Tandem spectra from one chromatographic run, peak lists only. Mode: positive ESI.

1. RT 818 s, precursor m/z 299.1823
mass	Abundance (%)
77.932	2
107.037	2
112.037	2
123.894	2
162.998	11
182.181	2
253.177	10
299.182	100

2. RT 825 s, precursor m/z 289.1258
mass	Abundance (%)
55.012	2
64.978	3
71.086	3
93.864	4
106.086	6
147.179	4
289.125	100

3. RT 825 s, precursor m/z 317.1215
mass	Abundance (%)
64.978	10
90.977	9
108.942	6
127.993	6
167.994	6
181.949	11
246.910	6
317.119	100

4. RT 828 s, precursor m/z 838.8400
mass	Abundance (%)
90.977	44
158.964	54
226.951	100
294.939	5
362.926	14
430.911	8

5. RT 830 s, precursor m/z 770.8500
mass	Abundance (%)
90.977	50
158.964	60
226.951	100
362.926	15
430.913	6

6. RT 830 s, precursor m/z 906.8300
mass	Abundance (%)
90.977	36
158.964	54
226.951	100
362.924	13
430.912	8

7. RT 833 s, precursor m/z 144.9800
mass	Abundance (%)
62.929	16
103.955	11
121.966	100
144.982	13

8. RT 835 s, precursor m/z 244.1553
mass	Abundance (%)
100.016	4
116.951	4
162.102	22
163.098	15
180.956	4
185.107	5
186.065	4
186.103	25
202.110	5
203.092	4
203.130	5
204.075	16
233.902	5
244.155	100

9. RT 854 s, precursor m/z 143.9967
mass	Abundance (%)
56.965	11
70.013	23
79.018	100
84.960	6
88.023	38
121.966	6
122.019	9

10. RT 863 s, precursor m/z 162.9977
mass	Abundance (%)
82.014	14
100.024	100
116.966	7
118.035	39
121.957	17
122.019	5
123.040	11
139.982	32
140.030	69
140.972	9

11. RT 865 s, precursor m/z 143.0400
mass	Abundance (%)
56.965	9
70.013	21
79.018	100
84.960	11
88.023	49
120.023	21

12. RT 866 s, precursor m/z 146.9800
mass	Abundance (%)
64.928	17
64.955	10
97.007	11
102.989	6
105.954	12
122.019	24
123.023	18
123.964	100
124.015	75
128.951	14
142.025	7
146.980	10

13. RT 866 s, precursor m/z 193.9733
mass	Abundance (%)
58.066	32
70.958	11
71.952	31
107.049	6
111.968	31
111.984	19
112.966	5
112.978	11
113.964	5
129.979	17
129.994	7
130.989	15
135.044	100
148.977	9

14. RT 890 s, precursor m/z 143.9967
mass	Abundance (%)
79.018	7
84.960	100
88.023	4
97.008	13
102.970	20
120.023	39
120.981	8
122.019	58

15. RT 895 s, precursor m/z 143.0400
mass	Abundance (%)
78.997	4
79.018	10
84.960	94
88.023	8
97.007	19
102.013	7
102.970	20
120.023	100
120.981	6

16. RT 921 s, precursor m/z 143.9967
mass	Abundance (%)
79.018	11
84.960	100
88.023	6
97.008	9
102.970	20
120.023	29
120.981	8
122.019	50

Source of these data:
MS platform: Q Exactive
Method: C18 RP-UHPLC positive, Q Exactive
Run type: blank
Data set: cheese cultures - Jan 2018
